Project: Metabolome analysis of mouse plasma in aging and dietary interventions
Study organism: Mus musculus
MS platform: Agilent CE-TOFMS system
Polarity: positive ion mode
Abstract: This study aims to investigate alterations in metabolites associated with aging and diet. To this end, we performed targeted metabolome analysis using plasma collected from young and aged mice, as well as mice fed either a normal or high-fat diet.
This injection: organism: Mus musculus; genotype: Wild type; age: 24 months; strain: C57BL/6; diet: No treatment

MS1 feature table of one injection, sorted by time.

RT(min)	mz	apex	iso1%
7.97	385.372	3.3e3	-
7.98	540.895	4.3e3	-
7.99	487.360	4.3e3	-
7.99	159.971	3.2e3	-
7.99	363.930	2.4e3	-
8.00	64.980	2.6e3	-
8.02	385.291	3.4e3	28
8.02	531.392	2.8e3	-
8.02	312.260	2.4e3	-
8.03	413.323	5.3e3	-
8.03	68.017	3.3e3	-
8.03	338.268	3.0e3	-
8.05	267.228	5.7e3	-
8.05	297.239	5.4e3	-
8.05	281.248	3.9e3	-
8.05	336.931	3.0e3	-
8.06	425.219	1.2e4	-
8.06	472.904	3.0e3	-
8.07	355.281	9.1e3	-
8.07	122.059	2.6e3	-
8.09	253.215	4.3e3	-
8.10	457.352	3.8e3	-
8.10	97.172	2.4e3	-
8.12	158.089	6.2e3	-
8.14	311.254	9.8e3	-
8.14	225.074	2.6e3	-
8.15	310.237	5.9e3	-
8.16	85.026	1.3e4	-
8.16	66.230	5.4e3	-
8.16	429.319	2.7e3	-
8.16	159.967	2.3e3	-
8.17	68.021	3.2e3	-
8.18	223.099	3.7e3	-
8.19	325.272	7.3e3	-
8.19	385.291	3.1e3	-
8.20	153.029	3.1e3	-
8.22	200.955	3.0e3	-
8.22	97.173	2.7e3	-
8.23	167.023	6.1e3	-
8.25	65.780	9.6e3	-
8.25	487.358	4.3e3	-
8.25	66.474	4.0e3	-
8.25	93.057	2.9e3	-
8.27	97.169	4.2e3	-
8.28	426.219	3.1e3	-
8.29	245.189	2.8e3	-
8.29	67.332	2.3e3	-
8.33	149.011	1.3e4	-
8.34	68.017	4.2e3	-
8.35	164.997	2.9e3	-
8.36	117.017	4.3e3	-
8.39	65.911	8.8e3	-
8.40	267.228	5.0e3	-
8.45	68.021	4.4e3	-
8.46	67.209	2.9e3	-
8.46	385.290	2.6e3	-
8.48	151.094	4.0e3	-
8.49	69.056	8.9e3	-
8.49	67.162	3.1e3	-
8.50	162.995	6.4e3	-
8.50	67.238	2.9e3	-
8.52	134.997	1.0e4	-
8.52	153.007	9.5e3	-
8.52	153.036	8.4e3	-
8.52	219.054	5.2e3	-
8.52	84.962	4.4e3	-
8.52	97.172	3.6e3	-
8.52	195.019	2.8e3	-
8.52	111.991	2.6e3	-
8.52	223.101	2.3e3	-
8.53	65.930	9.4e3	-
8.53	135.029	5.6e3	-
8.53	179.031	4.3e3	-
8.55	66.181	1.2e4	-
8.55	107.069	3.5e3	-
8.59	147.041	6.4e3	-
8.62	163.044	4.7e3	-
8.63	203.078	1.1e4	-
8.63	119.020	6.8e3	-
8.63	104.005	3.5e3	-
8.63	76.049	2.9e3	-
8.63	204.081	2.9e3	-
8.63	197.003	2.4e3	-
8.64	101.012	1.2e4	-
8.64	165.024	7.9e3	-
8.65	219.060	3.8e3	-
8.66	66.926	3.2e3	-
8.68	93.050	4.1e3	-
8.68	179.030	3.4e3	-
8.69	66.671	4.5e3	-
8.69	297.238	2.9e3	-
8.70	66.024	8.4e3	-
8.70	107.072	3.4e3	-
8.72	66.371	5.8e3	-
8.72	311.260	5.3e3	-
8.72	67.002	3.1e3	-
8.72	117.010	3.1e3	-
8.74	116.986	4.5e3	-
8.74	66.643	4.3e3	-
8.74	67.285	2.6e3	-
